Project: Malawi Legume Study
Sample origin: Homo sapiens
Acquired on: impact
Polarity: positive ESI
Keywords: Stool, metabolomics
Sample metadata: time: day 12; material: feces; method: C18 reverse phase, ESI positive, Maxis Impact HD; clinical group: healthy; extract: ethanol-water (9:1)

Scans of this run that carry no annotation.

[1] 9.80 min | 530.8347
strong (>30%): 226.9516
medium (5-30%): 90.9763 158.9650 190.8983 284.7886
weak (<5%): 149.1314 200.9544 229.0161 230.9876 234.0256 256.9670 257.1110 267.1552 272.9325 291.2174 302.8277 346.2013 362.9290 364.0854 386.9679 394.9088 396.8777 396.9630 443.2151 462.9958 471.2832 529.2506 529.2985

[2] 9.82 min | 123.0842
strong (>30%): 100.9499 105.0698

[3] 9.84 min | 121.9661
strong (>30%): 121.9676
medium (5-30%): 121.9413 122.0738 122.0927

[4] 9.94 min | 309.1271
strong (>30%): 309.1302
medium (5-30%): 82.9444 90.9752 123.0813 158.9618 182.8618 184.9809 210.1185 211.0998 224.8795 240.9706 241.0773 263.1989 268.3014 307.1450 307.1843
weak (<5%): 241.0488

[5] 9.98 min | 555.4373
strong (>30%): 552.6273 555.4398
medium (5-30%): 80.9453 90.9779 158.9648 216.9206 218.9238 226.8628 226.9509 256.9746 273.1760 284.9707 294.9868 299.2000 326.8965 327.2252 352.8999 362.9228 362.9500 385.1726 406.9927 420.8818 488.9670 553.2532 553.3445 553.4132 553.6330 553.8513

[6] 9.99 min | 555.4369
strong (>30%): 327.2325 555.4374
medium (5-30%): 82.9432 90.9789 131.0865 184.8867 216.9277 217.0892 226.9567 250.7345 273.1866 275.2003 299.1983 301.2209 326.8834 328.2327 354.8908 551.6377 552.6373 553.3587 553.6526 553.6964 553.8477
weak (<5%): 124.9357 216.0941 286.9860 299.3298 485.0360

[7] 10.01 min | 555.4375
strong (>30%): 555.4368
medium (5-30%): 226.9499 273.1813 299.1964 301.2125 327.2297 552.6363
weak (<5%): 90.9792 99.0764 145.0848 160.0361 190.9081 197.0811 214.9981 216.9268 267.1374 274.1836 284.9102 299.1592 300.1985 328.2331 381.0092 386.9771 551.6377 552.3672 552.5439 553.3383 553.6357

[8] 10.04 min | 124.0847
strong (>30%): 124.0869
weak (<5%): 83.0621 107.0630 115.9540

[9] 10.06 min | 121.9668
strong (>30%): 121.9649
weak (<5%): 82.0507

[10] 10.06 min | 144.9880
strong (>30%): 121.9661
medium (5-30%): 131.9619
weak (<5%): 123.9606

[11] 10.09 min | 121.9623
strong (>30%): 103.9549

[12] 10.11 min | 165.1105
strong (>30%): 124.0877 165.1144
medium (5-30%): 107.0615 118.9696 119.9742 124.1519 125.0799 126.1035 148.0906
